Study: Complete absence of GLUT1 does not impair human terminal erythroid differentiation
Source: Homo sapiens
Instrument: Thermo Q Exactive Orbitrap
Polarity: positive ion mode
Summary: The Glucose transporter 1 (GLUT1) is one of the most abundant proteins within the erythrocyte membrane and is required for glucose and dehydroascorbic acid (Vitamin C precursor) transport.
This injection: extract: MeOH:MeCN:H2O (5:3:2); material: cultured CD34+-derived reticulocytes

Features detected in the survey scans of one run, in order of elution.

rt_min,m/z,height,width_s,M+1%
0.63,258.8653,2.0e5,2,-
0.63,464.6417,2.0e5,2,-
0.63,446.6701,2.0e5,2,-
0.63,287.9387,2.0e5,2,-
0.63,312.7822,2.0e5,2,-
0.63,287.2438,1.9e5,1,-
0.63,462.6445,1.9e5,2,-
0.63,534.8722,1.9e5,2,-
0.63,420.6597,1.9e5,2,-
0.63,344.7301,1.8e5,2,-
0.63,215.9646,1.7e5,3,-
0.63,496.8397,1.7e5,1,-
0.63,271.9647,1.6e5,2,-
0.63,432.6934,1.6e5,1,-
0.63,510.8169,1.6e5,2,-
0.63,408.6803,1.6e5,2,-
0.63,392.7060,1.5e5,1,-
0.63,280.8471,1.4e5,3,-
0.63,278.9824,1.4e5,2,-
0.63,759.2660,1.4e5,1,-
0.63,254.8364,1.4e5,6,-
0.63,246.7840,1.3e5,2,-
0.63,504.6286,1.3e5,1,-
0.63,374.7351,1.2e5,1,-
0.63,322.9637,1.2e5,1,-
0.63,534.9199,1.2e5,2,-
0.63,306.7397,1.2e5,2,-
0.63,568.8521,1.2e5,2,-
0.63,244.7870,1.1e5,2,-
0.63,370.7410,1.0e5,1,-
0.63,364.6984,9.9e4,1,-
0.63,142.0476,9.5e4,2,-
0.63,221.0423,9.4e4,2,-
0.63,492.8456,9.4e4,2,-
0.63,314.7921,9.4e4,4,-
0.63,436.8842,9.4e4,2,-
0.63,478.9582,6.8e4,2,-
0.63,536.9170,6.2e4,2,-
0.63,303.9128,6.1e4,2,-
0.63,336.9408,2.8e5,2,-
